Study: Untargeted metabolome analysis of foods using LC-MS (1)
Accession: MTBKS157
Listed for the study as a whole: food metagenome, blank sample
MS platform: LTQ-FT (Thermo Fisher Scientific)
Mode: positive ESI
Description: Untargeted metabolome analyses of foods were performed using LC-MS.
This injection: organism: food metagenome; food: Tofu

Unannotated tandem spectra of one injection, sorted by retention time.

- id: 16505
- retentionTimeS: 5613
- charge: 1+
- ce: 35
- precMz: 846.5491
m/z	I
746.560	100
828.536	69
646.401	66
728.587	33
810.590	19
706.416	16
606.237	16
688.620	5
710.717	4
589.546	3
658.652	3
695.311	3
752.732	3
533.486	3
304.849	3
718.247	3
463.475	3
768.046	2
811.330	2
785.696	2
714.745	2

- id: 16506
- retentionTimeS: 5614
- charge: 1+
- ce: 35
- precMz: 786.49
m/z	I
768.419	100
668.541	95
750.459	32
505.434	17
351.350	15
627.543	15
545.525	14
628.481	8
707.615	8
725.566	8
507.418	6
513.398	5
645.487	5
603.349	4
609.479	4
575.565	4
661.162	4
714.412	3
511.427	3
732.717	3
492.255	2

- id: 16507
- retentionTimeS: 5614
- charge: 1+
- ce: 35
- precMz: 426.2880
m/z	I
408.268	100
390.746	19
409.488	18
281.138	14
370.320	13
351.274	12
349.266	10
373.121	9
391.416	9
395.226	9
357.213	8
216.162	7
387.665	6
313.137	6
389.071	6
377.386	6
365.307	5
265.274	5
382.256	5
263.073	5
359.276	4
397.904	4
385.301	4
332.287	3
317.301	3
254.964	3
396.219	3
137.118	3

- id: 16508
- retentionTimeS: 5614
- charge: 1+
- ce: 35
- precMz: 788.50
m/z	I
770.360	100
752.303	43
632.320	24
629.666	23
669.335	15
654.406	14
670.442	11
611.576	11
734.483	10
614.294	8
647.379	8
712.170	7
491.474	6
726.768	6
769.690	5
295.089	3
646.310	3
603.377	3
479.156	3
694.707	3
426.263	3
530.888	3
431.418	3
771.269	2
626.724	2

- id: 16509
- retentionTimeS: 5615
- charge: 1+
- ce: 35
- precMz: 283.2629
m/z	I
265.187	100
247.277	48
225.003	11
149.103	9
109.003	8
94.988	7
227.194	6
135.108	6
164.992	6
239.217	5
114.900	5
151.009	4
121.055	4
100.990	4
123.108	3
125.001	3
96.902	3
213.085	2
204.767	2
188.951	2
192.895	2

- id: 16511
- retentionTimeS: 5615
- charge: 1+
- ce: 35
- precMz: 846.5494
m/z	I
746.443	100
646.338	51
828.310	36
606.508	15
535.366	14
829.001	11
706.633	9
810.758	9
710.502	6
552.340	6
471.684	5
728.703	4
536.465	4
799.739	4
688.391	3
602.929	3
662.491	2
586.545	2

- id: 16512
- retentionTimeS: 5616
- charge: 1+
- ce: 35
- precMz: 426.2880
m/z	I
408.465	100
407.692	89
395.306	68
339.353	50
390.258	47
379.963	42
354.702	35
377.219	29
356.764	29
322.666	23
417.188	22
209.093	21
327.707	21
399.291	21
381.394	20
391.295	18
345.831	18
139.052	14
409.433	13
370.091	12
285.302	12
392.315	11
386.290	11
394.343	11
382.101	11
233.133	10
385.288	9
411.231	9

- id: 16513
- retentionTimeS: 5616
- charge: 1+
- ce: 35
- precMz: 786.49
m/z	I
668.513	100
768.469	84
750.612	47
627.486	32
645.372	19
545.394	5
585.455	4
505.299	4
431.326	4
628.549	4
658.430	3
553.523	3
608.784	3
670.550	2
531.172	2
767.158	2
499.573	2
686.639	2
609.641	2

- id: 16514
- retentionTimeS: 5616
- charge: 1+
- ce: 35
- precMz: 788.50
m/z	I
770.353	100
752.320	64
734.673	35
632.204	29
654.674	26
670.457	17
769.556	14
672.322	13
611.476	13
669.438	13
647.467	11
603.870	10
629.518	8
614.094	7
726.724	7
614.697	6
771.732	5
628.633	5
700.481	5
668.569	5
351.173	4
440.917	4
572.947	4
691.993	3
506.220	3
531.735	3
449.378	3
694.746	3

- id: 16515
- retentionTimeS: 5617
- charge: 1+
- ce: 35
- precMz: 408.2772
m/z	I
390.278	100
359.011	82
391.146	40
224.196	24
377.269	23
267.013	21
348.248	21
141.164	19
275.078	18
222.904	17
126.922	16
159.047	15
271.064	14
334.050	13
149.072	13
379.187	12
183.005	12
203.005	12
362.173	12
355.064	11
265.276	11
207.185	11
299.280	11
341.332	10
146.853	9
348.850	8
167.038	8
380.128	7

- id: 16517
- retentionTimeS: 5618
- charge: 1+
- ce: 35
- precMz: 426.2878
m/z	I
408.086	100
390.983	12
135.081	10
243.049	9
380.318	8
409.286	8
406.205	8
395.095	8
313.165	8
210.826	5
359.052	5
357.088	5
382.016	5
365.403	4
385.243	4
148.957	4
219.121	4
217.029	3
382.772	3
411.361	3
254.077	3
373.085	2
341.378	2
249.247	2
372.273	2
363.860	2
176.926	2

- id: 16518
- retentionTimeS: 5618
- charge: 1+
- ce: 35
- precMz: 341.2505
m/z	I
323.285	100
305.309	10
173.067	7
247.252	4
299.219	4
245.191	4
210.922	4
287.196	3
159.129	2
107.062	2
323.901	2
142.868	2
205.214	2
121.104	2

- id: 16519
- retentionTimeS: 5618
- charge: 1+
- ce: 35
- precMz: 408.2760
m/z	I
390.392	100
372.784	46
358.951	40
367.366	25
341.152	21
391.239	21
362.238	15
337.231	13
147.036	12
293.269	12
393.158	11
251.153	11
319.005	10
258.180	9
169.014	8
241.145	7
183.128	7
172.892	7
398.944	7
350.264	6
179.202	6
384.389	6
284.726	6
203.042	5
169.808	5
156.882	5
281.144	5
128.993	4

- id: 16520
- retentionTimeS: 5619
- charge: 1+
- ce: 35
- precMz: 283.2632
m/z	I
265.255	100
247.277	37
225.041	14
177.134	12
149.150	10
94.981	10
135.046	9
100.977	8
207.115	7
227.138	6
164.989	6
136.968	6
163.045	5
205.174	5
121.163	4
155.203	4
115.076	4
239.243	3
181.133	3
183.096	3
151.047	2
199.148	2
125.086	2
109.045	2

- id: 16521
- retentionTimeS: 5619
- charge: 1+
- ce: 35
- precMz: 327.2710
m/z	I
310.164	100
297.071	19
279.109	12
250.296	7
292.251	6
214.182	5
228.077	5
311.277	4
300.241	3
200.052	3
268.332	3
282.308	2
249.199	2
143.010	2

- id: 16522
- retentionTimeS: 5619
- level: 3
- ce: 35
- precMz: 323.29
m/z	I
305.243	100
169.063	70
247.147	39
125.303	34
245.280	31
303.274	26
295.299	23
205.131	18
263.056	15
217.384	12
267.052	11
107.007	11
182.995	11
225.299	10
291.454	10
150.887	9
184.811	9
171.109	8
131.021	8
155.151	7
273.372	7
287.255	7
135.137	7
299.516	6
196.827	6
209.086	6
211.106	6
167.027	6

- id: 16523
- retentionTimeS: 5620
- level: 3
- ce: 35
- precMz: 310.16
m/z	I
292.343	100
282.151	66
140.976	41
299.851	33
130.169	32
248.454	31
231.655	30
128.910	25
111.914	19
126.827	19
230.147	17
197.194	17
148.038	16
196.142	16
191.985	15
212.877	12
242.349	11
253.849	11
240.969	11
250.378	10
226.334	10
268.133	10
280.517	8
214.212	8
126.044	8
156.392	7

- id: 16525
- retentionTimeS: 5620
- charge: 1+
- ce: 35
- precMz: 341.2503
m/z	I
323.223	100
305.261	6
172.841	6
210.776	6
295.133	5
187.106	5
135.081	4
156.952	3
287.174	3
168.908	3

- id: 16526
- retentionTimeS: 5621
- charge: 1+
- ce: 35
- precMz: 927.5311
m/z	I
831.171	100
583.254	97
873.486	62
601.084	61
912.403	59
877.879	53
869.458	52
393.087	44
405.053	43
787.610	41
825.614	40
736.083	40
891.209	33
856.831	32
675.608	25
865.756	18
909.581	15
833.973	15
615.547	14

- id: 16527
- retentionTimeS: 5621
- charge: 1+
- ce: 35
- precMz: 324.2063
m/z	I
268.219	100
212.082	3

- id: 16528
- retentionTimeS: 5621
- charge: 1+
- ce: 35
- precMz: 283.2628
m/z	I
265.208	100
247.209	38
225.043	19
109.092	10
149.022	9
165.087	8
177.107	6
135.135	5
239.173	5
183.204	5
122.999	5
199.034	4
97.043	4
227.139	4
114.926	4
185.040	4
206.966	4
100.965	3
92.995	3
223.228	3
121.134	3
163.139	3
151.173	2
190.962	2
94.953	2

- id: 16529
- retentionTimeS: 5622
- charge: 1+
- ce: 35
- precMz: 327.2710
m/z	I
310.145	100
297.171	15
279.276	11
250.011	9
311.249	7
292.689	5
214.098	5
228.245	4
282.974	3
245.872	3
128.956	2
144.117	2
221.144	2

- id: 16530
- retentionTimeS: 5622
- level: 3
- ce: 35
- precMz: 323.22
m/z	I
305.273	100
183.097	52
295.257	31
169.045	30
247.344	28
303.181	28
155.080	25
245.361	21
162.754	14
165.157	13
157.126	12
265.221	11
177.289	11
170.976	9
181.161	9
179.145	7
131.202	7
125.077	7
267.285	7
140.916	6
277.236	6
225.227	5
135.488	5
145.068	4
235.110	4
215.061	4
195.127	4
201.275	3

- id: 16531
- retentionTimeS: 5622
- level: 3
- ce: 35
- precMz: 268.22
m/z	I
212.090	100
252.239	4

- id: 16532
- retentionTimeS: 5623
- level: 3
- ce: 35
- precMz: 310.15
m/z	I
292.244	100
282.328	86
268.167	31
114.897	25
201.041	21
156.165	17
241.195	14
281.226	10
154.834	9
76.533	8
170.112	8
247.945	7
100.689	7
129.884	6
300.361	6
228.205	5
131.346	5
128.046	5
141.007	4
142.598	4
161.150	4
214.170	4
168.032	4
186.205	3

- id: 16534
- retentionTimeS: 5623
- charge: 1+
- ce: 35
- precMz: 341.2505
m/z	I
323.269	100
247.268	8
173.084	7
295.230	6
299.324	5
158.939	5
305.181	5
187.059	3
211.170	3
135.092	3
143.006	3
107.068	3
169.015	2
197.204	2

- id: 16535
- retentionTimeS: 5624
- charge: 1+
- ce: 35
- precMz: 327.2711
m/z	I
310.194	100
297.230	17
250.182	9
279.233	8
282.216	5
311.158	4
228.075	4
293.194	3
213.016	2
155.078	2
292.177	2
129.963	2

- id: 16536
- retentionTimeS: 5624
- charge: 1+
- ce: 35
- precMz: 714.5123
m/z	I
679.569	100
643.465	83
696.726	82
670.928	72
565.284	45
697.779	33
447.487	32
407.199	31
661.610	31
634.105	27
625.615	26
523.990	25
489.861	25
615.477	22
546.676	22
561.612	21
531.617	18
416.373	16
503.660	15
470.411	14
672.981	14
351.212	13
647.537	13
571.615	12
628.336	12
659.841	12
578.950	11
415.332	11

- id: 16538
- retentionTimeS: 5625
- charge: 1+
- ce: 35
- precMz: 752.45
m/z	I
734.332	100
587.552	45
735.426	15
605.338	8
559.205	7
619.351	6
501.146	4
693.159	4
706.148	4
561.047	4
708.749	3
716.326	3
623.528	3
611.670	2

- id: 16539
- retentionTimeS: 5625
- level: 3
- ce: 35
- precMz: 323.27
m/z	I
168.995	100
305.231	100
197.004	61
247.166	56
183.024	43
155.043	39
245.237	39
157.022	26
295.201	24
265.162	17
251.134	13
134.903	11
165.000	11
277.396	11
162.827	10
307.695	10
209.004	10
145.024	8
249.329	8
217.087	7
173.220	7
132.839	5
151.109	5
93.189	5
129.152	4
205.297	4
279.412	4
159.290	4

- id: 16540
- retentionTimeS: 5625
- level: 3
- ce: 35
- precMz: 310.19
m/z	I
292.336	100
138.530	79
129.083	77
155.073	49
173.885	44
127.996	44
169.010	43
156.104	36
141.211	35
143.308	29
226.398	21
241.686	19
268.471	12
213.921	11
184.175	10
227.174	10

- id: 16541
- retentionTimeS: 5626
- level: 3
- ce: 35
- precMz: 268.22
m/z	I
212.025	100
252.120	6

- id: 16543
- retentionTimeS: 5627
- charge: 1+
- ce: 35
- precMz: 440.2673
m/z	I
423.270	100
238.979	79
162.960	71
405.791	62
279.311	60
344.042	57
403.216	52
422.428	38
369.448	34
174.978	33
386.893	31

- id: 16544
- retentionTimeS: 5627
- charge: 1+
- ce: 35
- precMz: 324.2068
m/z	I
268.176	100
212.189	3

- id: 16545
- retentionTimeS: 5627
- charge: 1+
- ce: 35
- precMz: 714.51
m/z	I
696.406	100
679.438	77
661.227	63
697.474	59
695.693	49
629.575	38
619.346	32
303.111	28
407.661	28
617.422	28
611.448	27
665.695	25
537.031	24
523.742	22
676.602	18
562.424	17
678.444	17
555.904	16
391.356	16
297.334	15
465.806	15
565.590	14
531.787	14
618.574	12
358.346	11
647.221	11
662.000	10
625.652	9

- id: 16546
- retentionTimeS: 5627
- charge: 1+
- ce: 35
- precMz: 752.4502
m/z	I
734.354	100
587.323	16
605.375	9
735.390	7

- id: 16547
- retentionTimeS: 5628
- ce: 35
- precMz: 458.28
m/z	I
440.352	100
409.022	48
439.399	33
193.073	26
299.204	23
197.065	21
426.196	19
422.813	17
448.039	17
369.245	17
394.922	17
277.297	16
186.801	15
254.158	14
415.433	14
441.442	12
336.083	11
427.214	10
131.058	9
371.303	7
297.161	7
376.314	7
138.834	6
429.303	6
164.944	6
385.385	6
406.189	6
372.789	6

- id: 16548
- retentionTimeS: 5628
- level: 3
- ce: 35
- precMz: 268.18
m/z	I
212.159	100
252.237	4

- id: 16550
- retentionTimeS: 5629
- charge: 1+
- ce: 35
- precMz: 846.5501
m/z	I
747.431	100
828.603	84
746.477	67
728.575	42
647.336	37
646.545	32
829.434	31
706.636	31
729.411	26
758.552	18
707.473	17
811.384	15
787.550	15
688.595	12
591.671	11
517.471	10
607.835	9
606.440	9
393.197	8
535.284	8
793.648	7
659.457	7
607.144	7
748.112	6
809.077	6
810.438	6
711.116	6
585.285	5

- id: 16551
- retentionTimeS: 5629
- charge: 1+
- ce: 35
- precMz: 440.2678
m/z	I
421.786	100
422.416	40
353.367	33
281.293	26
411.295	21
387.212	21
339.227	20
366.066	17
173.052	15
245.253	12
297.035	12
227.034	11
161.188	10
423.422	10
273.921	10
168.953	9
340.243	9
189.110	9
203.102	9
245.917	8
259.288	8
302.379	8
405.230	8
144.978	7
280.126	7
375.884	7
398.862	6
409.494	6

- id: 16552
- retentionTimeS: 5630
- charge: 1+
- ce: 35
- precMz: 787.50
m/z	I
669.504	100
668.509	88
769.538	79
628.375	49
751.589	32
768.773	23
646.547	17
726.403	13
750.607	11
645.555	11
546.357	9
545.437	9
725.350	8
527.362	7
629.302	6
655.138	5
671.563	5
506.548	5
686.827	5
733.878	4
385.374	4
631.518	3
374.968	3
495.374	3
505.472	3
610.701	3
386.961	3
511.398	3

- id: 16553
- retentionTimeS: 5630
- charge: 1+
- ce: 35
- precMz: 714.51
m/z	I
696.073	100
668.362	65
617.499	57
627.664	49
262.797	46
697.384	39
679.547	36
678.555	34
682.305	32
365.401	30
514.605	28
629.586	27
439.497	26
601.850	21
665.417	20
584.376	20
291.122	19
549.326	19
529.568	19
698.041	18
467.089	17
595.358	17
505.650	15
313.203	15
583.320	14
397.314	13
637.785	12
643.235	11

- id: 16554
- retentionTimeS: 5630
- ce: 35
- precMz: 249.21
m/z	I
172.976	100
114.884	24
230.969	11
174.991	8
116.951	7
150.983	4
149.155	3
109.032	2

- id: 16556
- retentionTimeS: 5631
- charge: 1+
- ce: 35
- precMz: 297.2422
m/z	I
279.226	100
239.302	5
261.060	4
183.186	2

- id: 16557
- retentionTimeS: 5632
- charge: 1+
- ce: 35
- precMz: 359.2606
m/z	I
341.239	100
251.290	21
265.117	13
247.292	4
233.241	3

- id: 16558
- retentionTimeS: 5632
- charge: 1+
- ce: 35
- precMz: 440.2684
m/z	I
422.321	100
387.342	56
416.432	41
284.697	40
205.036	35
213.207	33
382.368	23
394.338	23
147.128	12
334.918	11
241.105	10

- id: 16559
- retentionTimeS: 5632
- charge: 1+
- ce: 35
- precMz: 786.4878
m/z	I
669.571	100
769.474	62
668.409	42
751.341	39
768.423	38
628.427	37
627.355	13
750.501	12
646.055	10
546.288	9
726.500	9
629.638	8
545.302	7
725.602	5
295.179	5
495.221	4
615.490	4
644.484	4
731.466	4
655.576	4
610.761	4
503.682	4
352.215	3
569.422	3
531.443	3
650.276	2
587.088	2
432.401	2

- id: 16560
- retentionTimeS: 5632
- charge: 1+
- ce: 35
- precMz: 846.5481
m/z	I
746.509	100
828.503	55
829.608	53
747.452	51
646.297	41
729.274	35
606.475	18
728.113	15
647.466	15
705.744	11
811.701	10
689.617	8
706.571	8
561.723	7
810.861	6
567.393	6
830.900	5
449.246	5
803.057	4
529.494	4
351.745	4
409.677	4
583.668	3
607.491	3
701.798	3
519.292	3
569.417	3
506.285	3

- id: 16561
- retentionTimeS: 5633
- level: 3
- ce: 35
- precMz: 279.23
m/z	I
261.321	100
221.097	50
243.346	35
95.000	17
182.974	15
203.193	15
165.230	14
169.016	12
131.148	10
237.065	9
161.034	9
181.177	8
233.421	8
201.231	7
145.263	7
133.223	6
147.190	6
223.370	5
194.952	5
177.190	5
202.156	4
110.771	4
209.290	4
136.895	4
187.284	4
154.904	3
139.092	3
125.152	3

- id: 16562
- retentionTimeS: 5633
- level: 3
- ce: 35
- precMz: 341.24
m/z	I
251.419	100
247.232	27
132.994	25
273.185	21
187.244	19
144.967	17
323.403	14
313.258	13
235.390	11
121.284	11
165.028	9
156.992	8
149.052	7
117.134	6
233.516	5
146.756	4
158.954	3

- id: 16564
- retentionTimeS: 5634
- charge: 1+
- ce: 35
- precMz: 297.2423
m/z	I
279.187	100
223.236	2
139.174	2
